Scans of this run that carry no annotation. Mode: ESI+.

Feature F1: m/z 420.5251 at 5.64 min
strong (>30%): 131.0020 149.0134 167.0243
medium (5-30%): 98.9753 112.9913 119.0016 137.0130 219.0197 289.9398 331.9569 373.9727 393.9751 413.9807
weak (<5%): 100.9923

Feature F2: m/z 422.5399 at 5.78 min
strong (>30%): 131.0016 149.0120 167.0224
medium (5-30%): 98.9755 112.9905 119.0012 134.9939 204.9769 223.0462 247.9342 331.9497 393.9719 413.9789 415.9738

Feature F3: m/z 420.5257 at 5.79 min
strong (>30%): 131.0016 149.0118 167.0229
medium (5-30%): 98.9763 112.9922 116.9845 119.0862 169.0190 223.0440 239.0425 331.9551 393.9701 413.9731

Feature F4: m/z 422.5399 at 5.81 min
strong (>30%): 131.0023 149.0124 167.0229
medium (5-30%): 58.9623 98.9736 112.9880 169.0200 309.9471 319.9977 331.9511 377.0165 393.9739 413.9771 415.9709

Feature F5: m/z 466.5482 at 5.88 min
strong (>30%): 98.9732 110.9751 128.9849 135.0000 149.0112 167.0255 170.9944 189.0090

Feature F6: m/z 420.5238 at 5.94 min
strong (>30%): 131.0015 149.0125 167.0233
medium (5-30%): 98.9776 100.9917 112.9906 150.0151 151.0151 185.0327 349.9647 351.9583 393.9710 413.9784 415.9727

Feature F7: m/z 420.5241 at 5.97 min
strong (>30%): 131.0022 149.0119 167.0230
medium (5-30%): 98.9754 100.9936 112.9919 116.9857 134.9978 311.9586 393.9725 415.9754

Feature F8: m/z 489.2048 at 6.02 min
strong (>30%): 149.0118 228.9693 246.9810 397.1591 415.1686
medium (5-30%): 131.0022 167.0243 264.9918 341.1332 398.1637 416.1724 433.1809
weak (<5%): 190.9517 417.1723

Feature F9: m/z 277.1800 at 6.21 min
strong (>30%): 147.0455
medium (5-30%): 112.9913 119.0507 131.0006 143.0026 148.0445 149.0144 165.0546 167.0255 203.1076 207.0217

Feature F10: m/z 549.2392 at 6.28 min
strong (>30%): 475.2044 476.2074
medium (5-30%): 371.1641 419.1821 437.1873 457.1931 477.2029 493.2164 494.2190
weak (<5%): 429.5207 473.1850 493.1465 495.2037

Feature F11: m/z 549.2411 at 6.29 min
strong (>30%): 475.2048
medium (5-30%): 371.1627 457.1951 476.2058 477.2081 493.2138 494.2159
weak (<5%): 149.0135 419.1767 437.1913 475.1027 479.1891 495.2118 498.2166

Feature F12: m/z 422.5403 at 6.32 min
strong (>30%): 131.0019 149.0121 167.0222
medium (5-30%): 98.9768 112.9910 116.9837 119.0019 151.0112 185.0378 245.9355 351.9586 371.9659 393.9724 413.9734

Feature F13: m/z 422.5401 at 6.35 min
strong (>30%): 131.0018 149.0129 167.0233
medium (5-30%): 98.9759 112.9905 116.9845 119.0032 132.0059 169.0176 351.9599 393.9738 413.9710 415.9738 419.1748

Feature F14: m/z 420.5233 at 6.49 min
strong (>30%): 131.0017 149.0128 167.0235
medium (5-30%): 100.9914 119.0031 289.9446 391.9724 393.9689

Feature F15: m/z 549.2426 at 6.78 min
strong (>30%): 475.2041
medium (5-30%): 371.1653 419.1808 437.1855 457.1902 476.2086 477.1982 493.2137
weak (<5%): 420.1796 438.1982 458.1966

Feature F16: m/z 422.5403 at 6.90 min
strong (>30%): 131.0029 149.0131 167.0230
medium (5-30%): 98.9747 116.9837 150.0179 153.0071 223.0506 393.9732 395.9697 415.9662

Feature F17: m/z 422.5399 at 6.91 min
strong (>30%): 131.0018 149.0124 167.0237
medium (5-30%): 98.9764 112.9915 177.0920 189.0113 223.0456 229.0043 247.9336 331.9521 393.9669 415.9738

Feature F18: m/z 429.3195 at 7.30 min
strong (>30%): 429.3176
medium (5-30%): 149.0151 311.2924 413.2714

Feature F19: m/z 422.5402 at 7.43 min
strong (>30%): 131.0018 149.0129 167.0247
medium (5-30%): 98.9759 112.9919 116.9881 223.0519 331.9526 349.9610

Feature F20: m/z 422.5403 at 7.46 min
strong (>30%): 131.0016 149.0132 167.0233
medium (5-30%): 112.9914 153.0049 223.0514

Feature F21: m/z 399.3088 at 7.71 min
strong (>30%): 399.3085
medium (5-30%): 311.2940 312.2957
weak (<5%): 189.0078 231.0200 283.2683

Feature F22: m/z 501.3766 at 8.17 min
strong (>30%): 501.3769
medium (5-30%): 203.0528

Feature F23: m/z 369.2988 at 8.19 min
strong (>30%): 369.2972
medium (5-30%): 324.3316 325.3339

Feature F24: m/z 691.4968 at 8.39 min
strong (>30%): 691.4967
weak (<5%): 89.0594

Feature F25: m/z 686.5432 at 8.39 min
strong (>30%): 89.0595 133.0854 177.1122 353.2879 669.5098 686.5340
medium (5-30%): 85.1026 178.1165 221.1399 343.3202 354.2929 670.5315

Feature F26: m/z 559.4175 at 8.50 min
strong (>30%): 223.0635 357.0705 559.4184
medium (5-30%): 224.0635 225.0458 225.0618 227.0452 285.0099 286.0099 287.0116 299.0612 301.0577 356.0731 358.0692

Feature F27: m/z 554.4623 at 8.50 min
strong (>30%): 223.0643 225.0443 285.0094 299.0636 355.0715 356.0712
medium (5-30%): 224.0648 226.0441 281.0520 286.0103 300.0631 301.0582 357.0698 371.0989

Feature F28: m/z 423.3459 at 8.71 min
strong (>30%): 138.1285 184.1323 242.2859 380.3863 423.3445
medium (5-30%): 166.1224 240.2703 243.2939 408.3873

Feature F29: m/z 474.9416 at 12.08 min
strong (>30%): 135.0028
medium (5-30%): 90.9769 132.9881 158.9652 184.8895 184.9813 226.9541 270.9784 365.1124 473.3430

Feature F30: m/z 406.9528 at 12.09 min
strong (>30%): 135.0029
medium (5-30%): 132.9870 184.9803 205.0716 270.9800

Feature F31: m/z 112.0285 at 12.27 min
strong (>30%): 57.9371 59.9318 72.9373 90.9483 93.0202 97.0093 98.0064 99.9470 100.9420 101.9491 102.9548 106.0148
medium (5-30%): 56.9662 74.9364

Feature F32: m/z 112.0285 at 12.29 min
strong (>30%): 72.9378 90.9482 93.0195 99.9491
medium (5-30%): 55.9357 57.9361 82.9799 87.0028 96.0102 97.0105 98.0077 100.9460 101.9474 108.9578

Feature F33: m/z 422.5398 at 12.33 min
strong (>30%): 131.0015 149.0130 167.0236
medium (5-30%): 98.9754 112.9910 132.0027 168.0268 262.9169 271.9549 327.9962 331.9484 351.0203 393.9725 415.9701

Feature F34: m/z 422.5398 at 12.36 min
strong (>30%): 131.0024 149.0130
medium (5-30%): 98.9757 116.9851 134.9953 164.9883 167.0238 255.9054 289.9433 331.9521 393.9705 394.9701 413.9752 415.9741

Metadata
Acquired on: maXis
Method: maXis Impact HD, C18, positive
Run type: blank
